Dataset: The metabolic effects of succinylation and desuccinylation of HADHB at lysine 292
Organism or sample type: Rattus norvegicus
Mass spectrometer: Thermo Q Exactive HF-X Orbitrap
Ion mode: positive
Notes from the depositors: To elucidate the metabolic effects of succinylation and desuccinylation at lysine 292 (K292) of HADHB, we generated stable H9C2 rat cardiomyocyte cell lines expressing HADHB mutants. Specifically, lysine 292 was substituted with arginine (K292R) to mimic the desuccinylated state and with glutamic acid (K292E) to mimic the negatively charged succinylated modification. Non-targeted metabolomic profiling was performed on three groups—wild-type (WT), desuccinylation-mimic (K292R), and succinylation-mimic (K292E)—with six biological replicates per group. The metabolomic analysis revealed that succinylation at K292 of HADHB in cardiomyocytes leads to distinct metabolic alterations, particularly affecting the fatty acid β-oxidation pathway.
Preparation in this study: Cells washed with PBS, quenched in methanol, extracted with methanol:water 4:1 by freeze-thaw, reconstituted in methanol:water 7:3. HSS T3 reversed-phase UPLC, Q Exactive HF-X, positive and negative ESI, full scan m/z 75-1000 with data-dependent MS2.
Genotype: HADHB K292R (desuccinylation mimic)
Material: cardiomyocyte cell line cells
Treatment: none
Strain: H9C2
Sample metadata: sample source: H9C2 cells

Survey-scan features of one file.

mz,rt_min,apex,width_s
97.0291,2.48,6.1e5,24
133.1016,2.48,6.0e5,11
348.9907,2.48,5.7e5,12
160.0972,2.48,4.9e5,13
195.1379,2.48,4.7e5,7
288.1638,2.49,3.2e6,5
295.1715,2.49,9.5e5,5
275.8086,2.49,7.4e5,13
192.0683,2.49,4.3e5,4
267.1345,2.49,4.0e5,3
248.0954,2.50,9.4e5,5
217.1553,2.50,9.4e5,6
120.0256,2.50,7.4e5,29
83.0666,2.50,7.2e5,10
135.1018,2.50,7.0e5,10
192.0511,2.50,6.5e5,5
154.0864,2.50,6.4e5,15
124.0758,2.50,6.2e5,14
371.3157,2.50,6.2e5,5
199.0957,2.50,5.5e5,17
140.0181,2.50,4.3e5,5
100.9888,2.50,4.2e5,3
255.0901,2.51,1.0e6,8
590.7123,2.51,9.9e5,8
368.8649,2.51,9.2e5,5
291.1462,2.51,8.5e5,5
80.9485,2.51,5.9e5,11
597.9078,2.51,5.6e5,15
224.0401,2.51,5.3e5,15
335.2787,2.51,5.1e5,15
128.0424,2.51,5.1e5,11
405.0095,2.53,1.0e6,25
370.2316,2.53,9.0e5,7
201.0888,2.53,8.2e5,26
237.1234,2.53,7.3e5,5
354.4586,2.53,6.8e5,5
234.1337,2.53,5.3e5,8
172.1334,2.53,5.2e5,5
131.9746,2.53,4.3e5,5
365.2108,2.54,1.2e6,5
173.9848,2.54,8.0e5,16
654.8329,2.54,7.4e5,5
95.0690,2.54,7.4e5,29
593.1572,2.54,7.4e5,26
206.1467,2.54,6.1e5,21
161.0962,2.54,6.1e5,15
168.1233,2.54,4.9e5,8
295.1298,2.55,7.6e5,5
299.6998,2.55,7.5e5,3
97.5148,2.55,6.7e5,13
101.0967,2.55,6.0e5,11
354.2089,2.55,5.8e5,12
337.9456,2.55,5.1e5,6
88.0479,2.55,4.6e5,4
314.7053,2.56,2.1e6,6
411.2273,2.56,2.0e6,4
407.2280,2.56,1.3e6,6
152.9948,2.56,1.1e6,122
372.2191,2.56,7.0e5,4
395.2286,2.56,5.3e5,3
307.5104,2.56,5.1e5,8
162.0763,2.58,6.6e5,20
138.4955,2.58,6.1e5,10
99.0141,2.58,5.9e5,17
187.0960,2.58,4.9e5,12
237.9782,2.58,4.7e5,9
97.0766,2.58,4.4e5,4
373.9648,2.59,1.6e6,5
348.0704,2.59,1.1e6,23
510.4498,2.59,8.3e5,8
83.0861,2.59,8.3e5,50
330.8408,2.59,8.0e5,5
206.1182,2.59,5.5e5,6
91.0280,2.59,5.2e5,7
191.0083,2.59,4.3e5,7
111.0253,2.59,4.2e5,8
175.0340,2.60,2.4e6,17
201.1104,2.60,7.7e5,14
90.0091,2.60,5.6e5,6
283.1750,2.61,7.8e6,5
267.0428,2.61,1.4e6,6
126.0219,2.61,1.4e6,49
321.1308,2.61,1.1e6,6
513.7872,2.61,8.5e5,7
202.9698,2.61,7.6e5,25
487.7655,2.61,6.9e5,5
173.1171,2.61,6.3e5,11
321.9879,2.61,6.1e5,25
497.5171,2.61,5.8e5,5
225.1316,2.61,5.4e5,9
167.0563,2.61,4.1e5,9
213.1117,2.61,4.0e5,5
120.0812,2.63,5.4e6,7
237.1294,2.63,1.2e6,5
510.0499,2.63,1.0e6,5
400.1236,2.63,8.4e5,11
147.0309,2.63,6.8e5,32
137.0961,2.63,5.9e5,19
98.0972,2.63,5.6e5,4
103.0549,2.63,5.3e5,11
201.1480,2.63,5.0e5,4
227.2003,2.63,4.5e5,5
510.2487,2.64,1.2e6,6
504.2821,2.64,7.6e5,5
116.5243,2.64,5.7e5,25
436.1449,2.65,1.6e6,11
417.5485,2.65,7.8e5,10
207.1747,2.65,5.3e5,10
171.0764,2.65,4.8e5,13
268.8253,2.66,1.3e6,4
409.2308,2.66,9.7e5,5
170.0814,2.66,5.6e5,21
130.1227,2.66,5.1e5,8
216.0064,2.66,5.0e5,10
117.0744,2.66,4.6e5,6
379.2169,2.68,7.3e6,5
153.1389,2.68,1.9e6,6
431.2268,2.68,9.4e5,6
402.7338,2.68,8.9e5,4
547.9438,2.68,7.9e5,4
120.9665,2.68,7.7e5,25
313.0269,2.68,7.2e5,12
113.0713,2.68,5.0e5,14
186.1491,2.68,4.5e5,9
246.1703,2.69,6.0e6,9
297.0836,2.69,2.6e6,7
181.0841,2.69,1.9e6,7
231.6389,2.69,1.2e6,4
85.0765,2.69,9.5e5,6
83.0552,2.69,7.0e5,17
172.1697,2.69,5.4e5,12
142.0264,2.69,4.8e5,16
141.0913,2.70,3.2e6,11
469.9904,2.70,2.3e6,6
361.2139,2.70,1.3e6,5
403.3606,2.70,1.2e6,4
448.2556,2.70,9.3e5,6
568.3227,2.70,7.8e5,4
343.2180,2.70,7.7e5,5
88.5096,2.70,5.8e5,13
89.0682,2.70,4.9e5,18
111.0253,2.70,4.9e5,4
125.0713,2.70,4.4e5,7
469.7420,2.71,2.6e6,4
333.6687,2.71,1.5e6,4
712.3580,2.71,9.4e5,4
261.6407,2.71,7.6e5,4
143.0704,2.71,6.7e5,25
225.1104,2.71,4.7e5,11
221.1224,2.73,3.2e6,5
376.1942,2.73,1.7e6,5
375.9949,2.73,1.4e6,4
148.1062,2.73,1.3e6,5
623.4416,2.73,1.1e6,13
456.8442,2.73,1.1e6,5
314.9331,2.73,8.2e5,6
155.9936,2.73,7.9e5,22
315.1849,2.73,7.0e5,6
274.0919,2.73,6.3e5,22
307.5099,2.73,6.1e5,4
164.0300,2.73,6.1e5,22
470.4923,2.73,5.9e5,3
180.0444,2.73,5.4e5,22
156.0767,2.73,4.6e5,14
175.0963,2.73,4.5e5,18
220.1180,2.74,9.0e5,14
75.0577,2.74,7.7e5,29
234.1337,2.74,4.8e5,6
477.0566,2.75,1.4e6,5
127.0870,2.75,1.3e6,7
327.1771,2.75,9.3e5,5
284.8163,2.75,8.7e5,5
131.0534,2.75,8.7e5,8
158.0812,2.75,7.5e5,34
773.3355,2.76,2.5e6,7
325.6701,2.76,1.2e6,5
623.3148,2.76,1.1e6,10
774.3293,2.76,1.1e6,5
477.2568,2.76,9.2e5,5
135.1019,2.76,8.4e5,8
424.1226,2.76,7.5e5,5
502.8626,2.76,6.8e5,4
299.0621,2.76,6.1e5,23
204.0870,2.76,5.0e5,7
341.8070,2.78,3.5e6,8
426.7552,2.78,3.4e6,7
457.0466,2.78,1.3e6,4
132.5314,2.78,8.1e5,24
502.6629,2.78,7.6e5,5
574.4956,2.78,7.0e5,4
142.0864,2.78,5.5e5,7
88.1127,2.78,5.0e5,7
552.6197,2.79,7.1e6,10
341.6067,2.79,5.9e6,7
426.5048,2.79,3.0e6,7
612.3161,2.79,1.1e6,9
312.8588,2.79,8.6e5,9
97.0403,2.79,7.6e5,29
227.0604,2.79,6.8e5,48
145.1222,2.79,5.4e5,10
